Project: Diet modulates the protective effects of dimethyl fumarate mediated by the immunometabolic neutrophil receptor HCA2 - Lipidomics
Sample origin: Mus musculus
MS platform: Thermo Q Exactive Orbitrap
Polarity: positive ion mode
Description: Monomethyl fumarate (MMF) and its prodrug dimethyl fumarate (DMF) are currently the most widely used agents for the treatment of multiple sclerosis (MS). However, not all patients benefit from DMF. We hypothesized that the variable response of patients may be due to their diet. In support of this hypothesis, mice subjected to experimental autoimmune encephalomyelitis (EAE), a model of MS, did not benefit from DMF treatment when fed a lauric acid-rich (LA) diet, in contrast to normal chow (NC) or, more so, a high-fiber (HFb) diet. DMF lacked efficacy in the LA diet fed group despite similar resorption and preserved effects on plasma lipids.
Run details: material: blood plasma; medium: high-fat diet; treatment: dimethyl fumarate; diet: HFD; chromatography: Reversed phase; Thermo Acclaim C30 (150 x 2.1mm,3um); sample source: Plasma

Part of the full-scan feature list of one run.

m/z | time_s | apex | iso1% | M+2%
904.7154 | 964 | 7.4e5 | 49 | 14
517.4614 | 964 | 3.5e5 | 40 | -
832.7024 | 964 | 3.0e5 | - | -
1017.6002 | 964 | 2.4e5 | 56 | 59
964.7373 | 964 | 2.1e5 | 57 | -
1177.6228 | 964 | 2.0e5 | 69 | -
876.6845 | 966 | 1.5e6 | 59 | -
923.5918 | 966 | 2.6e5 | 50 | -
829.2670 | 967 | 4.1e5 | - | -
830.2682 | 967 | 3.6e5 | - | -
831.2665 | 967 | 3.4e5 | 44 | -
831.6988 | 970 | 3.2e5 | - | -
832.6208 | 972 | 8.1e5 | 58 | -
669.6191 | 972 | 6.4e5 | 50 | 15
810.6386 | 973 | 3.3e6 | 50 | 14
854.6022 | 973 | 5.5e5 | 48 | -
922.5893 | 973 | 2.2e5 | - | -
772.6204 | 973 | 2.0e5 | 52 | -
820.6650 | 975 | 1.2e7 | 52 | 16
780.6732 | 975 | 4.2e6 | 51 | 15
798.6844 | 975 | 3.5e6 | 56 | 15
618.6195 | 975 | 1.8e6 | 46 | 10
850.6691 | 975 | 1.7e6 | 51 | -
834.6384 | 975 | 1.5e6 | 46 | 25
856.6197 | 975 | 3.4e5 | 60 | -
600.6088 | 975 | 2.9e5 | 51 | -
888.6500 | 975 | 2.7e5 | 46 | 24
1024.6274 | 975 | 1.9e5 | 48 | -
878.6049 | 975 | 1.9e5 | 51 | -
671.5600 | 978 | 1.2e6 | 48 | 14
619.5286 | 978 | 9.7e5 | 43 | -
668.6567 | 978 | 7.9e5 | 47 | -
830.7094 | 978 | 7.8e5 | - | -
758.6080 | 978 | 6.6e5 | 47 | -
998.7605 | 978 | 3.4e5 | 64 | -
631.5668 | 978 | 3.0e5 | - | -
666.6047 | 978 | 2.8e5 | - | -
616.6045 | 978 | 2.7e5 | - | -
605.5522 | 980 | 7.0e5 | 40 | 10
880.6779 | 980 | 6.2e5 | 64 | -
645.5447 | 982 | 2.9e6 | 43 | 10
661.5400 | 982 | 1.8e6 | 42 | 11
640.5893 | 982 | 4.6e5 | 47 | -
657.5860 | 982 | 3.4e5 | 24 | -
878.7014 | 983 | 3.9e6 | 58 | 13
900.6837 | 983 | 4.6e5 | 55 | -
776.6547 | 985 | 1.6e6 | 49 | 14
577.5179 | 985 | 5.1e5 | 41 | -
798.6375 | 985 | 2.1e5 | 48 | -
731.5964 | 985 | 2.1e5 | - | -
808.6232 | 987 | 1.7e6 | 53 | -
980.2807 | 987 | 1.2e6 | 95 | 86
576.5360 | 987 | 1.0e6 | 38 | -
603.5336 | 987 | 9.7e5 | 40 | -
581.4915 | 987 | 5.3e5 | 39 | -
830.6045 | 987 | 4.4e5 | 54 | -
653.5492 | 987 | 2.9e5 | 46 | -
597.4657 | 987 | 2.8e5 | 42 | -
852.5893 | 987 | 2.7e5 | 61 | -
802.6674 | 989 | 5.1e6 | 49 | 14
734.6066 | 989 | 3.8e5 | 39 | -
974.7529 | 989 | 2.1e5 | 62 | -
593.5874 | 989 | 2.0e5 | 34 | -
836.6530 | 991 | 1.1e6 | - | -
824.6495 | 991 | 6.4e5 | 53 | -
865.6891 | 991 | 3.8e5 | 53 | -
1022.7572 | 991 | 3.2e5 | 71 | -
858.6352 | 991 | 2.2e5 | 61 | -
630.6187 | 993 | 9.4e6 | 45 | 11
648.6295 | 993 | 4.5e6 | 45 | 12
760.6214 | 993 | 2.7e6 | 53 | 10
1318.2341 | 993 | 1.7e6 | 91 | 42
612.6082 | 993 | 1.0e6 | 43 | 9
841.7177 | 993 | 9.7e5 | 64 | 17
619.6025 | 993 | 9.4e5 | 46 | 13
782.6040 | 993 | 7.2e5 | 48 | -
687.5538 | 993 | 5.5e5 | 46 | -
804.5862 | 993 | 5.4e5 | 50 | -
686.5849 | 993 | 5.3e5 | 57 | -
682.5979 | 993 | 3.6e5 | 53 | -
707.6795 | 993 | 3.5e5 | 43 | -
706.6820 | 993 | 2.7e5 | - | -
872.5731 | 993 | 2.2e5 | 43 | 52
863.7018 | 993 | 2.0e5 | - | -
880.6183 | 993 | 2.0e5 | - | -
749.5480 | 996 | 3.5e6 | 54 | 16
744.5925 | 996 | 1.7e6 | 53 | 17
727.5663 | 996 | 1.4e6 | 60 | 17
856.6748 | 996 | 1.1e6 | 58 | 19
810.6820 | 996 | 3.7e5 | 46 | -
1398.1743 | 996 | 2.7e5 | - | -
935.7304 | 996 | 2.4e5 | 57 | -
765.5218 | 996 | 2.4e5 | - | -
803.7003 | 998 | 1.0e6 | 53 | -
852.6828 | 1000 | 7.9e6 | 53 | -
713.5682 | 1000 | 5.5e6 | 45 | 11
676.6203 | 1000 | 1.0e6 | 45 | -
1000.7677 | 1000 | 4.4e5 | - | -
604.6014 | 1003 | 8.4e6 | 44 | 11
708.6126 | 1003 | 4.0e6 | 51 | 13
